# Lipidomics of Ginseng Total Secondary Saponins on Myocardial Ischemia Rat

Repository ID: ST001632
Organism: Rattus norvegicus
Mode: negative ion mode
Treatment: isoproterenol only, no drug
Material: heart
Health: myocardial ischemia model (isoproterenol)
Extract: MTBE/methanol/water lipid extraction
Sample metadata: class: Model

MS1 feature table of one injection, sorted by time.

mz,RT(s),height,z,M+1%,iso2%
805.409,525,3.7e3,-,-,-
987.606,525,3.6e3,-,-,-
609.277,525,2.6e3,-,-,-
849.565,525,1.8e3,-,-,-
462.299,526,9.8e3,1,24,-
530.287,526,5.9e3,-,-,-
511.305,526,5.2e3,-,-,-
532.302,526,2.9e3,-,-,-
464.315,527,8.6e3,-,-,-
538.315,527,2.9e3,-,-,-
623.237,528,2.6e3,-,-,-
437.268,529,1.4e4,1,13,-
622.313,529,4.8e3,-,-,-
475.284,529,4.2e3,-,-,-
962.576,529,2.1e3,-,-,-
580.363,530,4.5e3,-,-,-
662.279,530,1.9e3,-,-,-
569.353,532,3.6e3,-,-,-
704.337,533,1.3e4,-,-,-
772.325,533,4.8e3,-,-,-
528.287,534,5.3e3,-,-,-
492.310,534,4.1e3,-,-,-
435.288,535,1.9e3,-,-,-
647.279,537,6.3e3,-,-,-
1023.617,537,5.1e3,-,-,-
618.377,537,4.3e3,-,-,-
838.593,537,1.7e3,-,-,-
554.325,538,1.1e4,-,-,-
642.361,538,1.9e3,-,-,-
1014.603,539,8.6e3,1,33,-
1034.669,539,7.2e3,1,61,-
967.665,539,2.4e3,-,-,-
828.569,539,1.7e3,-,-,-
828.554,540,7.6e3,-,-,-
1051.596,540,7.1e3,1,34,-
684.271,540,6.5e3,-,-,-
524.317,540,3.6e3,-,-,-
752.258,540,3.4e3,-,-,-
565.287,540,3.3e3,-,-,-
715.470,541,7.3e3,-,-,-
588.331,541,2.6e3,-,-,-
1011.640,541,2.3e3,-,-,-
736.479,541,2.1e3,-,-,-
827.562,542,1.1e4,-,-,-
500.278,542,3.0e3,-,-,-
662.278,542,9.8e2,-,-,-
763.532,543,8.1e3,1,49,-
594.353,543,4.2e3,-,-,-
626.320,543,4.1e3,-,-,-
840.311,543,2.8e3,-,-,-
1053.689,543,2.7e3,-,-,-
564.331,543,2.4e3,-,-,-
738.536,544,9.2e3,-,-,-
772.323,544,8.2e3,1,38,-
612.369,544,2.6e3,-,-,-
568.180,544,2.3e3,3,130,-
568.331,545,1.3e4,1,34,-
568.416,545,8.3e3,1,25,-
568.304,545,7.3e3,1,32,-
576.341,545,6.5e3,-,-,-
569.376,545,5.8e3,-,-,-
698.320,545,5.7e3,-,-,-
644.392,545,5.3e3,-,-,-
612.351,545,3.3e3,-,-,-
568.139,545,2.5e3,3,161,-
568.700,545,1.8e3,-,-,-
567.857,545,1.2e3,-,-,-
545.863,546,7.4e3,-,-,-
594.377,546,7.3e3,-,-,-
922.639,546,5.9e3,-,-,-
653.339,546,5.3e3,-,-,-
652.323,546,5.2e3,-,-,-
1003.632,546,4.5e3,-,-,-
582.376,546,3.1e3,-,-,-
612.387,546,3.1e3,-,-,-
568.134,546,2.1e3,2,75,-
568.069,546,1.9e3,-,-,-
568.643,546,1.9e3,-,-,-
568.121,546,1.8e3,-,-,-
568.081,546,1.7e3,2,95,-
568.006,546,1.4e3,-,-,-
568.020,546,1.2e3,-,-,-
569.329,547,3.6e3,-,-,-
568.056,547,2.0e3,-,-,-
568.726,547,1.9e3,-,-,-
568.665,547,1.9e3,-,-,-
569.282,547,1.9e3,-,-,-
568.591,547,1.8e3,-,-,-
568.063,547,1.7e3,-,-,-
1139.648,548,9.8e3,-,-,-
834.586,548,6.2e3,-,-,-
1004.642,548,5.1e3,-,-,-
568.044,548,2.0e3,-,-,-
568.753,548,1.4e3,-,-,-
616.283,549,1.4e4,-,-,-
501.836,549,1.2e4,-,-,-
564.270,550,3.8e3,-,-,-
610.265,552,3.0e3,-,-,-
1037.656,553,1.2e4,-,-,-
987.638,553,7.8e3,-,-,-
